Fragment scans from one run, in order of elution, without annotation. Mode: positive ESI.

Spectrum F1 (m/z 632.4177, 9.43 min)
strong (>30%): 632.418
medium (5-30%): 227.202
weak (<5%): 228.206 284.817 307.261 355.084

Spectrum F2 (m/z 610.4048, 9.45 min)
strong (>30%): 610.404
medium (5-30%): 227.202
weak (<5%): 184.892 228.209 283.266 355.073

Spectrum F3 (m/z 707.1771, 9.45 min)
strong (>30%): 707.177
weak (<5%): 223.066 225.064 281.052 283.053 284.820 299.062 339.329 342.029 343.018 355.077 356.073 357.070 361.032 373.101 431.086 610.400 610.902

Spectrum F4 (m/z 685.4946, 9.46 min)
strong (>30%): 685.493
medium (5-30%): 341.023 355.072 356.075 359.031
weak (<5%): 147.068 190.902 207.034 223.065 225.049 227.201 267.001 281.050 283.054 284.820 285.012 286.012 299.065 300.067 342.021 357.072 360.031 361.032 371.108 372.107 429.091 430.091 445.123

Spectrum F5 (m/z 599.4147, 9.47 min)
strong (>30%): 227.203
medium (5-30%): 228.204 312.332 597.389
weak (<5%): 229.209 284.817 558.012 586.414 597.720

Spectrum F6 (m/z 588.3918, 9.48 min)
strong (>30%): 588.391
medium (5-30%): 227.203
weak (<5%): 184.892 228.208 558.028 586.058

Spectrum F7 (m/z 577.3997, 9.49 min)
strong (>30%): 227.203
medium (5-30%): 228.206
weak (<5%): 575.383

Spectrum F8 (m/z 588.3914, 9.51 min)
strong (>30%): 588.390
medium (5-30%): 227.202
weak (<5%): 184.890 228.212 248.987 284.814 558.026 586.046

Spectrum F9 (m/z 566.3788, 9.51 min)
strong (>30%): 566.378
medium (5-30%): 227.202
weak (<5%): 80.947 228.206 283.265 284.299 311.299

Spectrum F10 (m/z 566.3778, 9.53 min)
strong (>30%): 566.377
medium (5-30%): 227.202
weak (<5%): 184.888 228.209 282.278 283.266 284.297 284.823 310.313 311.298

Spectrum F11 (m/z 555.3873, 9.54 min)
strong (>30%): 227.202
medium (5-30%): 184.892 228.205 282.282 283.283 284.817
weak (<5%): 297.262 355.077

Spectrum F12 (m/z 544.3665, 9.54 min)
strong (>30%): 544.364
medium (5-30%): 227.202
weak (<5%): 85.100 228.205 257.271 541.546

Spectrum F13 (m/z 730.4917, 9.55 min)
strong (>30%): 730.493
medium (5-30%): 195.128 284.820 307.259 342.775 581.361 581.876 686.457

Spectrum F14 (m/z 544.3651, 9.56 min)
strong (>30%): 544.364
medium (5-30%): 227.202
weak (<5%): 228.207 284.273 312.303 541.536

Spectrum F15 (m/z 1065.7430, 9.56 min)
strong (>30%): 1065.741
weak (<5%): 227.203 228.206 1062.796

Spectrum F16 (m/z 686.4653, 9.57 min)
strong (>30%): 686.463
medium (5-30%): 149.044 284.817 307.269 341.020 355.075 356.069 359.031 371.111 537.335 537.846
weak (<5%): 223.071 227.204 353.266 430.093 538.337

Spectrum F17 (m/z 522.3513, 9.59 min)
strong (>30%): 522.351
medium (5-30%): 227.203
weak (<5%): 109.101 184.890 190.902

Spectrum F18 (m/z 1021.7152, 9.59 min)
strong (>30%): 1021.715
weak (<5%): 227.202 228.204 1017.766

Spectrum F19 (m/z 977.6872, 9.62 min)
strong (>30%): 977.687
weak (<5%): 227.202 228.205

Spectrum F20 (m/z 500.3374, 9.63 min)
strong (>30%): 500.337
medium (5-30%): 162.905 184.889 227.202 284.816

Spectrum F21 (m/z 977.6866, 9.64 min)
strong (>30%): 977.687
weak (<5%): 227.203 228.207 284.817

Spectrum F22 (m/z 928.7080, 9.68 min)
strong (>30%): 227.202
medium (5-30%): 228.207 928.704
weak (<5%): 271.228

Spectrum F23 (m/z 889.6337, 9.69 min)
strong (>30%): 889.634
weak (<5%): 227.202 228.206

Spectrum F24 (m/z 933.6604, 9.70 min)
strong (>30%): 933.662
medium (5-30%): 227.205
weak (<5%): 228.205

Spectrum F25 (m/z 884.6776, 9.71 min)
strong (>30%): 227.202
medium (5-30%): 228.206 884.677
weak (<5%): 271.228

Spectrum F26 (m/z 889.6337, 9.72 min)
strong (>30%): 889.634
weak (<5%): 227.203 228.204

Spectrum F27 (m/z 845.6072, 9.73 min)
strong (>30%): 845.607
weak (<5%): 227.202 228.206

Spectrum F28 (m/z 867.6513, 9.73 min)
strong (>30%): 227.203
medium (5-30%): 228.206 865.649
weak (<5%): 229.212 271.226 863.592 864.583 867.655

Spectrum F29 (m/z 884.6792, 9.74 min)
strong (>30%): 227.202
medium (5-30%): 228.205
weak (<5%): 190.906 284.820 307.266 884.677

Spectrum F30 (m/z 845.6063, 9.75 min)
strong (>30%): 845.606
weak (<5%): 227.203 228.205

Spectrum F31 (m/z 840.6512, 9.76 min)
strong (>30%): 227.202
medium (5-30%): 228.206 840.650

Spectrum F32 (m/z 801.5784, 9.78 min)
strong (>30%): 801.579
weak (<5%): 227.202 228.206

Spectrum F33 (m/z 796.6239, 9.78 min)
strong (>30%): 227.202
medium (5-30%): 228.206 796.622

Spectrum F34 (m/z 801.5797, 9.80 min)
strong (>30%): 801.579
weak (<5%): 227.202 228.206

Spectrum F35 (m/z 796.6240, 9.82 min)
strong (>30%): 227.202
medium (5-30%): 190.903 228.207
weak (<5%): 229.209 284.814 342.781 796.622

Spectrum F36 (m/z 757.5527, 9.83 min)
strong (>30%): 757.553
weak (<5%): 227.203

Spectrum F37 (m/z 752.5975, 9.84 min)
strong (>30%): 227.202
medium (5-30%): 228.206 752.594

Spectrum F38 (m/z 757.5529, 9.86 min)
strong (>30%): 757.553
weak (<5%): 227.202 557.376

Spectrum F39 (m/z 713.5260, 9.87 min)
strong (>30%): 713.526

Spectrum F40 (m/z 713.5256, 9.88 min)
strong (>30%): 713.526

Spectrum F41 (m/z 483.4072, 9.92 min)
strong (>30%): 483.407
medium (5-30%): 80.952 184.889
weak (<5%): 481.222 481.260

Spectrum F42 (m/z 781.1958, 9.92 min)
strong (>30%): 781.197
medium (5-30%): 223.064 355.070 356.073 357.072
weak (<5%): 123.041 140.069 281.054 284.817 285.009 342.025 342.784 344.771 373.101

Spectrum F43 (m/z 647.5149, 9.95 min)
strong (>30%): 227.203
medium (5-30%): 228.205 347.183 441.297
weak (<5%): 80.949 147.115 148.121 184.893 229.207 284.819 285.819 291.123 442.302

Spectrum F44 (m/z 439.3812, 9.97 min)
strong (>30%): 439.380
medium (5-30%): 184.888 437.198
weak (<5%): 80.949

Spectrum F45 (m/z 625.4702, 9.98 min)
strong (>30%): 622.035 625.472
medium (5-30%): 540.011 623.038
weak (<5%): 393.974 455.990 475.999 477.993 541.016 558.021

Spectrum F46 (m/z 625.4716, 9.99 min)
strong (>30%): 622.035 625.471
medium (5-30%): 540.010 623.038
weak (<5%): 331.955 393.975 413.981 415.976 455.992 475.997 477.993 541.013 558.023

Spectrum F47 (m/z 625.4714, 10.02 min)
strong (>30%): 622.035
medium (5-30%): 540.012 623.039
weak (<5%): 393.975 413.981 455.991 475.998 477.995 541.014 558.022 625.473

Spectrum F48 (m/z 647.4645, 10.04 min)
strong (>30%): 647.466
medium (5-30%): 147.117 291.117 347.178 441.293
weak (<5%): 80.948 90.976 140.904 184.886 284.820 385.234 442.294 591.407 592.406

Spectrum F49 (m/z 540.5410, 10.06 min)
strong (>30%): 256.265 284.298 311.297 540.540
medium (5-30%): 80.946 88.077 102.090 184.890 257.270 274.271 282.280 283.277 285.298 302.305 312.298 313.303 374.117 538.263
weak (<5%): 299.065 537.342

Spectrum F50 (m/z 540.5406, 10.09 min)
strong (>30%): 256.266 282.282 283.265 284.295 311.297 540.539
medium (5-30%): 88.076 184.889 190.901 257.270 285.300 312.300
weak (<5%): 82.944 102.092 371.158 537.339

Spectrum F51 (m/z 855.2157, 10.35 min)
strong (>30%): 855.216
medium (5-30%): 223.064 267.003 281.054 341.019 355.074 356.074 357.070 358.071 359.031 360.035 371.105 373.103 430.095 431.086
weak (<5%): 190.902 224.067 282.054 283.052 299.064 300.061 301.058 342.021 343.022 361.033 372.107 374.105 446.128

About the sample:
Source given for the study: Marine Sediment
Instrument: impact
Study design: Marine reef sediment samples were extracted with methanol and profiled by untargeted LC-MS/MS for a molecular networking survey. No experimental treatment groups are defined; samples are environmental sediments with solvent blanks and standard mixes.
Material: marine reef sediment
Method: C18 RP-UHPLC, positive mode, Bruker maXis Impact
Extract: 50% methanol
Title: SEED Sediment Samples Dec 2018
Keywords: Marine Sediment, Reef, Soil
MassIVE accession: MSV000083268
